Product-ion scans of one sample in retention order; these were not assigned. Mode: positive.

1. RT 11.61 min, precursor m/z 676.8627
mz <- c(201.957, 226.951, 265.961, 270.982, 336.925, 338.966, 362.918, 401.940, 404.914, 405.913, 469.931, 498.908, 502.869, 566.893)
intensity <- c(18, 60, 61, 35, 100, 15, 18, 33, 56, 16, 20, 15, 15, 24)

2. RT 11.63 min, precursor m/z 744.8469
mz <- c(200.957, 226.949, 242.916, 336.929, 404.913, 430.913, 469.935, 470.924, 472.900, 473.900, 474.941, 498.902, 537.918, 608.879)
intensity <- c(23, 73, 22, 43, 48, 36, 39, 24, 100, 25, 25, 32, 37, 26)

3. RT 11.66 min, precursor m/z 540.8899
mz <- c(90.975, 130.990, 158.965, 197.973, 200.951, 226.953, 242.919, 265.961, 266.957, 270.978, 294.941, 336.922, 380.926, 403.060)
intensity <- c(14, 11, 11, 10, 100, 50, 12, 36, 11, 23, 11, 43, 11, 14)

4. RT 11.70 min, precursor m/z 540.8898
mz <- c(106.953, 129.986, 132.984, 135.004, 197.086, 200.953, 201.952, 202.952, 226.954, 227.954, 265.962, 270.982, 350.167, 362.928)
intensity <- c(11, 31, 12, 22, 12, 100, 11, 13, 40, 14, 46, 13, 12, 14)

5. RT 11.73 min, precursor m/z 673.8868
mz <- c(88.985, 129.987, 158.961, 200.952, 226.950, 265.962, 310.935, 336.927, 356.886, 362.925, 401.922, 430.932, 431.920, 487.217)
intensity <- c(12, 11, 16, 66, 100, 70, 15, 39, 10, 12, 11, 12, 11, 11)

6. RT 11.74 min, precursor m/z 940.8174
mz <- c(226.951, 294.942, 362.929, 430.911, 634.866, 634.954, 667.837, 717.347, 770.838, 804.847, 805.917, 838.822, 873.701, 906.830)
intensity <- c(100, 11, 18, 17, 11, 12, 10, 17, 18, 13, 10, 18, 11, 12)

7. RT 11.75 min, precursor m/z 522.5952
mz <- c(123.115, 158.965, 200.948, 226.949, 230.927, 252.962, 270.317, 309.171, 336.919, 419.412, 460.391, 491.274, 492.316, 522.596)
intensity <- c(13, 12, 22, 38, 10, 12, 12, 14, 16, 13, 10, 10, 11, 100)

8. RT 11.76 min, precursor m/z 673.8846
mz <- c(129.988, 136.114, 158.965, 200.953, 226.948, 228.953, 234.159, 265.958, 362.923, 379.910, 401.932, 439.162, 469.919, 502.351)
intensity <- c(17, 14, 21, 40, 100, 24, 14, 38, 27, 21, 19, 14, 14, 14)

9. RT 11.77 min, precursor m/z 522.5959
mz <- c(130.162, 158.963, 223.099, 226.954, 227.955, 230.927, 284.299, 298.916, 317.160, 321.973, 351.981, 352.060, 502.504, 522.600)
intensity <- c(13, 10, 9, 14, 8, 15, 8, 9, 9, 9, 9, 9, 8, 100)

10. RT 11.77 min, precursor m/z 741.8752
mz <- c(129.983, 158.962, 198.082, 200.951, 226.951, 265.963, 294.940, 336.924, 369.076, 381.309, 422.884, 430.914, 434.903, 608.896)
intensity <- c(18, 14, 12, 43, 100, 35, 15, 33, 10, 16, 9, 11, 17, 10)

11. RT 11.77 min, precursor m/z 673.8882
mz <- c(107.969, 198.957, 200.953, 221.979, 226.949, 265.961, 266.977, 336.928, 362.928, 393.299, 430.903, 432.925, 447.916, 613.535)
intensity <- c(23, 17, 62, 19, 100, 66, 19, 46, 27, 18, 24, 18, 18, 17)

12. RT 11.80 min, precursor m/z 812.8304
mz <- c(150.126, 151.130, 158.963, 226.951, 294.934, 336.928, 401.950, 430.909, 469.924, 472.896, 540.878, 608.874, 634.849, 676.864)
intensity <- c(100, 17, 15, 31, 18, 13, 11, 14, 20, 15, 14, 20, 11, 16)

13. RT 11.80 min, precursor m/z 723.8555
mz <- c(158.962, 208.101, 226.952, 265.960, 339.070, 381.924, 430.913, 588.578, 610.924, 668.854, 685.439, 686.438, 687.427, 721.586)
intensity <- c(22, 17, 77, 28, 17, 18, 29, 18, 18, 19, 100, 48, 18, 18)

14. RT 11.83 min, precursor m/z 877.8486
mz <- c(158.964, 217.104, 226.951, 362.928, 401.933, 404.921, 430.914, 437.854, 447.903, 469.926, 540.893, 605.910, 634.860, 770.851)
intensity <- c(18, 100, 35, 23, 23, 21, 25, 16, 16, 18, 27, 15, 24, 15)

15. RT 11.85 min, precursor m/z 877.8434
mz <- c(158.965, 217.104, 217.152, 226.950, 242.925, 265.961, 362.921, 404.906, 430.919, 469.927, 472.899, 498.904, 540.892, 787.861)
intensity <- c(24, 100, 21, 64, 30, 47, 26, 24, 40, 31, 46, 25, 44, 22)

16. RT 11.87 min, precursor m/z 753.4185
mz <- c(158.963, 226.952, 329.247, 362.927, 412.974, 430.902, 620.976, 685.437, 686.445, 687.443, 711.370, 712.389, 750.526, 750.586)
intensity <- c(26, 50, 16, 17, 17, 22, 18, 100, 70, 34, 18, 19, 16, 16)

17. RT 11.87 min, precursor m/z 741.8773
mz <- c(129.986, 197.970, 200.952, 226.950, 265.963, 294.940, 300.030, 333.945, 336.926, 362.927, 401.943, 430.925, 472.884, 515.777)
intensity <- c(27, 18, 62, 100, 52, 45, 16, 42, 63, 33, 17, 43, 27, 17)

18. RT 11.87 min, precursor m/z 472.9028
mz <- c(106.952, 129.986, 158.962, 172.113, 198.976, 200.952, 200.983, 226.952, 239.963, 277.183, 319.197, 321.206, 341.240, 471.358)
intensity <- c(17, 20, 40, 13, 15, 100, 21, 13, 17, 20, 14, 12, 22, 13)

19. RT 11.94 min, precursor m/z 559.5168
mz <- c(89.923, 158.961, 173.070, 190.935, 216.925, 221.040, 226.952, 227.964, 243.945, 284.906, 366.899, 476.201, 513.511, 559.519)
intensity <- c(6, 11, 5, 5, 8, 5, 7, 6, 5, 5, 8, 7, 5, 100)

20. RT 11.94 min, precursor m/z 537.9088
mz <- c(129.987, 151.975, 158.966, 200.950, 226.949, 265.960, 266.977, 281.290, 282.277, 299.312, 300.296, 381.789, 535.322, 535.579)
intensity <- c(27, 13, 61, 100, 25, 23, 13, 15, 23, 30, 15, 14, 15, 14)

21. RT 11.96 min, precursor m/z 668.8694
mz <- c(125.024, 158.965, 226.952, 227.954, 265.961, 294.939, 362.927, 363.934, 430.913, 498.899, 566.882, 567.897, 568.903, 634.866)
intensity <- c(11, 20, 100, 16, 10, 17, 37, 9, 46, 14, 22, 10, 10, 19)

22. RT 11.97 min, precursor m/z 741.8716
mz <- c(158.963, 200.950, 226.951, 242.926, 243.947, 265.959, 294.947, 330.250, 333.949, 336.928, 362.922, 404.910, 430.907, 472.906)
intensity <- c(55, 19, 100, 26, 18, 100, 22, 19, 17, 49, 53, 33, 25, 27)

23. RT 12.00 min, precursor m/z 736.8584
mz <- c(158.963, 216.923, 226.952, 294.937, 362.928, 363.927, 422.889, 430.912, 445.400, 498.906, 502.999, 566.883, 634.868, 702.867)
intensity <- c(12, 9, 100, 20, 40, 14, 8, 72, 8, 10, 9, 21, 13, 13)

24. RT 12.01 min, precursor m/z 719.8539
mz <- c(200.955, 226.951, 242.925, 265.969, 311.928, 312.918, 352.890, 362.926, 379.918, 401.949, 430.912, 561.834, 607.380, 717.520)
intensity <- c(27, 100, 46, 35, 26, 16, 17, 34, 28, 19, 46, 16, 16, 28)

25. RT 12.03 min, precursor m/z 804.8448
mz <- c(158.963, 226.950, 265.965, 266.153, 362.923, 430.919, 498.899, 566.892, 579.832, 600.890, 634.876, 702.869, 703.865, 770.851)
intensity <- c(68, 100, 22, 19, 61, 88, 34, 29, 19, 20, 24, 29, 28, 29)

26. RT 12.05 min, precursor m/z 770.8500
mz <- c(158.965, 226.951, 227.954, 228.955, 294.939, 362.928, 363.929, 430.916, 431.916, 432.918, 498.904, 566.900, 634.867, 702.860)
intensity <- c(11, 100, 7, 4, 16, 67, 8, 46, 7, 5, 7, 6, 4, 4)

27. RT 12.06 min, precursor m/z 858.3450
mz <- c(158.962, 226.952, 242.936, 265.961, 294.952, 362.921, 401.915, 430.909, 446.891, 447.913, 498.888, 605.902, 608.877, 702.851)
intensity <- c(39, 100, 17, 22, 26, 46, 17, 46, 16, 17, 16, 19, 17, 24)

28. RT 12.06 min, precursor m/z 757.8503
mz <- c(158.964, 226.949, 265.957, 362.929, 401.929, 420.898, 430.911, 431.904, 469.917, 498.909, 566.893, 608.912, 615.303, 755.461)
intensity <- c(25, 100, 17, 36, 18, 21, 72, 17, 20, 23, 26, 31, 18, 24)

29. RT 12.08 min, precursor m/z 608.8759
mz <- c(129.992, 192.076, 200.952, 202.960, 226.954, 227.955, 265.965, 336.925, 362.927, 401.944, 404.918, 406.965, 430.926, 442.888)
intensity <- c(16, 17, 100, 16, 35, 17, 29, 57, 39, 22, 19, 17, 41, 16)

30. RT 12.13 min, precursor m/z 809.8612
mz <- c(150.136, 226.952, 242.915, 265.964, 333.947, 362.926, 378.895, 401.935, 402.933, 404.916, 430.915, 469.927, 472.904, 498.915)
intensity <- c(17, 100, 19, 42, 21, 19, 18, 45, 24, 27, 48, 40, 41, 17)

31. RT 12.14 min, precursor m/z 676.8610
mz <- c(200.951, 226.951, 265.962, 268.957, 294.938, 336.926, 337.923, 362.932, 401.937, 404.908, 430.914, 469.936, 472.903, 540.893)
intensity <- c(40, 100, 45, 30, 23, 81, 20, 28, 27, 65, 29, 21, 40, 23)

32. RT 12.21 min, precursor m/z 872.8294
mz <- c(158.967, 226.950, 294.940, 362.929, 430.909, 464.854, 469.918, 498.897, 566.883, 598.864, 607.136, 634.855, 702.836, 771.666)
intensity <- c(16, 100, 17, 20, 57, 10, 13, 14, 15, 11, 11, 12, 12, 11)

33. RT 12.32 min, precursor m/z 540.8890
mz <- c(133.982, 135.008, 158.961, 200.952, 201.967, 226.951, 227.070, 227.949, 238.951, 266.981, 276.935, 279.155, 375.933, 537.568)
intensity <- c(16, 14, 47, 100, 17, 45, 13, 14, 12, 13, 13, 16, 13, 14)

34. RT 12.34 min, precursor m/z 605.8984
mz <- c(90.977, 129.994, 132.986, 135.000, 158.963, 197.971, 200.952, 218.922, 226.952, 264.127, 265.961, 301.215, 363.937, 549.525)
intensity <- c(14, 30, 14, 21, 33, 21, 84, 15, 100, 17, 32, 17, 15, 20)

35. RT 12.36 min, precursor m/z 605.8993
mz <- c(158.968, 200.948, 216.917, 226.950, 242.918, 265.964, 307.969, 336.929, 362.930, 376.212, 401.935, 430.918, 474.885, 514.875)
intensity <- c(28, 38, 15, 100, 24, 63, 17, 39, 17, 16, 36, 18, 14, 17)

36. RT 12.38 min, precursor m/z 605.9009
mz <- c(129.988, 137.056, 197.973, 200.952, 221.974, 222.089, 226.950, 227.946, 264.926, 265.960, 336.935, 362.919, 430.922, 437.184)
intensity <- c(25, 16, 36, 63, 20, 18, 44, 14, 14, 100, 19, 24, 18, 15)

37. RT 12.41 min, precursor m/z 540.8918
mz <- c(129.988, 158.965, 197.977, 198.952, 200.954, 201.961, 226.952, 242.924, 265.957, 270.309, 277.149, 293.122, 336.074, 539.259)
intensity <- c(39, 34, 26, 13, 100, 12, 24, 16, 25, 18, 14, 15, 13, 14)

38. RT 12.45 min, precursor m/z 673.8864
mz <- c(129.988, 158.963, 200.952, 226.951, 226.979, 243.940, 265.961, 294.937, 336.926, 361.721, 362.925, 393.290, 451.030, 569.385)
intensity <- c(25, 31, 52, 100, 16, 23, 89, 27, 19, 20, 43, 17, 23, 17)

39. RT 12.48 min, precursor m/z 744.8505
mz <- c(158.964, 226.951, 239.928, 242.921, 336.921, 404.919, 430.908, 469.925, 472.901, 537.914, 540.893, 608.877, 651.867, 653.902)
intensity <- c(27, 87, 23, 23, 40, 80, 71, 41, 100, 29, 67, 35, 24, 26)

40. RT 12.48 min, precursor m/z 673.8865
mz <- c(200.072, 200.950, 226.950, 242.925, 245.004, 265.961, 283.027, 332.941, 333.955, 336.928, 362.932, 404.904, 430.914, 488.841)
intensity <- c(14, 59, 78, 13, 13, 100, 13, 13, 18, 28, 45, 17, 23, 14)

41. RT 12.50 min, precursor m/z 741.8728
mz <- c(158.961, 200.951, 216.923, 226.950, 265.962, 268.942, 294.936, 336.924, 362.927, 404.926, 430.929, 470.149, 472.897, 515.901)
intensity <- c(26, 18, 12, 100, 35, 14, 13, 28, 24, 17, 38, 12, 14, 19)

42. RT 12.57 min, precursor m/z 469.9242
mz <- c(129.987, 130.995, 141.957, 158.963, 197.971, 198.954, 200.948, 226.955, 265.969, 281.124, 287.105, 325.185, 362.966, 405.053)
intensity <- c(100, 23, 18, 33, 27, 17, 15, 25, 18, 14, 15, 13, 15, 15)

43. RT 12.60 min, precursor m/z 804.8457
mz <- c(158.966, 216.930, 226.952, 294.942, 362.928, 423.930, 430.913, 431.915, 498.897, 566.900, 605.886, 634.866, 702.863, 770.847)
intensity <- c(24, 13, 100, 22, 30, 11, 49, 15, 31, 15, 11, 15, 19, 16)

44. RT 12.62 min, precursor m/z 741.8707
mz <- c(90.977, 197.970, 200.952, 226.951, 242.932, 265.965, 302.974, 336.929, 362.925, 401.943, 404.918, 430.909, 472.898, 540.031)
intensity <- c(13, 15, 34, 100, 17, 44, 13, 34, 21, 33, 25, 20, 16, 12)

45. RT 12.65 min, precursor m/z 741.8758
mz <- c(129.988, 158.965, 174.940, 200.952, 226.949, 265.963, 336.924, 362.927, 404.919, 420.875, 430.923, 433.254, 530.862, 719.843)
intensity <- c(14, 13, 14, 35, 100, 40, 59, 31, 25, 21, 26, 15, 13, 13)

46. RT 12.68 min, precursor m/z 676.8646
mz <- c(90.983, 200.952, 226.949, 227.952, 265.962, 270.984, 362.934, 363.955, 401.941, 402.940, 404.907, 430.901, 472.906, 673.423)
intensity <- c(23, 27, 42, 18, 100, 19, 22, 23, 27, 38, 55, 23, 18, 19)

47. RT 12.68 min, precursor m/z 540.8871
mz <- c(129.986, 132.984, 134.018, 135.004, 158.966, 200.953, 226.950, 242.926, 261.150, 265.959, 267.049, 336.923, 500.480, 539.285)
intensity <- c(30, 16, 18, 14, 39, 100, 61, 14, 15, 18, 13, 14, 17, 15)

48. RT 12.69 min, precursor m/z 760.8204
mz <- c(158.964, 200.959, 216.928, 218.914, 226.950, 243.947, 296.953, 352.895, 362.926, 404.919, 420.896, 430.917, 472.908, 500.908)
intensity <- c(27, 22, 17, 15, 100, 16, 24, 23, 30, 15, 30, 28, 15, 17)

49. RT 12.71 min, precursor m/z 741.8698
mz <- c(150.080, 200.949, 226.952, 227.950, 265.962, 294.936, 336.928, 362.933, 402.939, 404.913, 430.919, 469.931, 472.912, 506.958)
intensity <- c(24, 29, 100, 33, 68, 46, 83, 50, 24, 57, 49, 27, 22, 20)

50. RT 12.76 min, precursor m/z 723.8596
mz <- c(200.952, 226.951, 265.967, 294.943, 313.027, 356.879, 430.923, 437.182, 472.879, 472.914, 517.171, 645.036, 685.438, 686.451)
intensity <- c(16, 100, 17, 33, 18, 16, 27, 17, 17, 21, 17, 20, 30, 25)

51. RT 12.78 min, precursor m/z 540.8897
mz <- c(135.007, 173.078, 190.095, 200.954, 226.952, 243.946, 265.964, 272.979, 294.943, 336.927, 362.985, 404.898, 406.991, 474.289)
intensity <- c(15, 16, 17, 91, 55, 18, 100, 17, 28, 34, 17, 15, 15, 15)

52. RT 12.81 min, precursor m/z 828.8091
mz <- c(158.966, 200.950, 226.950, 244.921, 336.923, 404.924, 420.882, 430.917, 486.905, 488.875, 540.905, 556.881, 626.897, 676.868)
intensity <- c(16, 25, 100, 17, 23, 27, 48, 30, 18, 32, 26, 17, 16, 22)

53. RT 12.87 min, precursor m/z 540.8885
mz <- c(129.986, 135.006, 200.952, 203.027, 203.064, 205.091, 226.951, 230.045, 261.156, 277.179, 283.115, 310.931, 476.317, 479.275)
intensity <- c(20, 13, 100, 13, 12, 14, 27, 13, 13, 12, 12, 12, 15, 14)

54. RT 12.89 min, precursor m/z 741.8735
mz <- c(158.962, 226.952, 265.964, 266.969, 268.938, 310.918, 334.947, 336.926, 362.930, 363.927, 404.918, 469.930, 673.403, 673.625)
intensity <- c(27, 100, 23, 19, 17, 17, 16, 57, 17, 19, 24, 21, 19, 16)

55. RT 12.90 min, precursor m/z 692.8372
mz <- c(158.961, 216.924, 226.952, 265.960, 294.929, 322.195, 337.940, 352.898, 354.901, 362.924, 420.889, 422.893, 515.922, 571.883)
intensity <- c(31, 32, 100, 34, 22, 24, 21, 27, 23, 34, 27, 22, 26, 18)

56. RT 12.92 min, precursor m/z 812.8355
mz <- c(151.132, 158.962, 226.950, 227.959, 404.924, 430.911, 430.917, 469.936, 470.936, 472.916, 498.897, 540.885, 566.888, 608.882)
intensity <- c(37, 27, 100, 21, 27, 37, 29, 37, 20, 44, 33, 21, 31, 21)

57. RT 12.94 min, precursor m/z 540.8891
mz <- c(123.045, 129.989, 158.967, 159.960, 200.951, 202.964, 222.981, 226.951, 242.926, 243.953, 265.962, 271.056, 282.284, 310.926)
intensity <- c(14, 28, 15, 15, 100, 12, 13, 21, 13, 14, 14, 14, 14, 13)

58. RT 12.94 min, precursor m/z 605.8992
mz <- c(129.993, 158.965, 174.940, 200.951, 226.950, 242.932, 265.962, 319.113, 336.923, 366.910, 393.297, 430.178, 457.856, 602.453)
intensity <- c(18, 70, 16, 54, 100, 18, 58, 16, 18, 18, 15, 16, 15, 17)

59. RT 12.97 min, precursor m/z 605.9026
mz <- c(128.946, 129.991, 174.937, 198.960, 200.953, 226.954, 227.959, 228.958, 265.967, 316.233, 336.921, 430.942, 475.370, 539.310)
intensity <- c(15, 16, 15, 14, 100, 88, 15, 17, 72, 13, 26, 13, 16, 15)

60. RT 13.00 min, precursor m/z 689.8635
mz <- c(201.955, 226.950, 294.933, 301.157, 352.902, 362.926, 363.955, 421.343, 430.913, 431.929, 474.936, 537.906, 566.874, 676.861)
intensity <- c(18, 100, 34, 20, 24, 29, 19, 21, 44, 19, 18, 28, 18, 22)

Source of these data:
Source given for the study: Scleractinia
Mass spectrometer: maXis
Preparation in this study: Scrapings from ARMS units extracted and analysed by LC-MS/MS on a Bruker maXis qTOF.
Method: maXis qTOF LC-MS
Setting: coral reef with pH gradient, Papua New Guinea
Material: ARMS unit scrapings
Study: Papua New Guinea pH gradient ARMS
